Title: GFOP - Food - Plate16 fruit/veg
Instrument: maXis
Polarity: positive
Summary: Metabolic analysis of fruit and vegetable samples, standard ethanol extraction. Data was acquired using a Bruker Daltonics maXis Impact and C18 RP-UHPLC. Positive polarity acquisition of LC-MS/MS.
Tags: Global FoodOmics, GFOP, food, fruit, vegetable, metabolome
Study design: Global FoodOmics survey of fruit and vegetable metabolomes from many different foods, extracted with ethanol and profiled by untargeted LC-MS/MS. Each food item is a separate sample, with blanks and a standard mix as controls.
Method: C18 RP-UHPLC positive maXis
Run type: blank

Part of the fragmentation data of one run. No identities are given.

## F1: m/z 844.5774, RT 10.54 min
844.579 [999]; 737.508 [23]; 701.638 [21]; 621.416 [32];
575.497 [27]; 563.376 [22]; 506.338 [23]; 505.334 [28];
447.296 [37]; 186.122 [23]

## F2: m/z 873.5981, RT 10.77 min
873.599 [999]; 737.513 [37]; 621.419 [51]; 575.504 [38];
563.379 [32]; 506.341 [23]; 505.340 [25]; 389.254 [24];
206.143 [27]; 117.090 [21]

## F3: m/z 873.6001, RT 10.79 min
873.601 [999]; 795.547 [61]; 737.499 [47]; 621.419 [54];
577.526 [48]; 575.508 [80]; 563.373 [40]; 447.292 [70]

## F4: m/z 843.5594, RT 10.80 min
843.555 [999]; 841.587 [61]; 200.118 [73]

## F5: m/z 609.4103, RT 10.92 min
609.409 [999]; 607.540 [64]; 607.399 [53]; 563.551 [62];
310.309 [57]

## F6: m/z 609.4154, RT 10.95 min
609.411 [999]; 563.377 [60]; 505.339 [45]; 447.290 [54];
409.266 [44]; 280.262 [51]

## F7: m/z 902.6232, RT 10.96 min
902.624 [999]; 621.412 [58]; 577.510 [46]; 576.507 [61];
575.505 [85]; 563.376 [33]; 505.342 [39]; 337.164 [36];
175.134 [44]; 99.079 [32]

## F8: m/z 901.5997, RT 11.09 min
901.596 [999]; 707.454 [40]; 649.410 [63]; 591.368 [40];
576.509 [59]; 575.502 [100]; 533.327 [37]; 475.293 [44];
417.247 [43]; 200.119 [35]

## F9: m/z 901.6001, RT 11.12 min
901.597 [999]; 766.500 [40]; 765.498 [43]; 707.463 [32];
649.418 [45]; 591.371 [65]; 575.500 [133]; 533.323 [41];
417.247 [30]; 200.120 [31]

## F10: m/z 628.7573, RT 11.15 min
628.759 [999]; 467.820 [64]; 467.309 [88]; 438.291 [55]

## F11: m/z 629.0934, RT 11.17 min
629.094 [999]; 563.381 [48]; 505.333 [52]; 438.295 [83]

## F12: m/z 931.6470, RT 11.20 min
931.641 [999]; 737.486 [42]; 679.466 [36]; 602.520 [45];
601.516 [63]; 578.525 [45]; 576.508 [47]; 575.512 [45];
389.250 [38]; 339.164 [41]
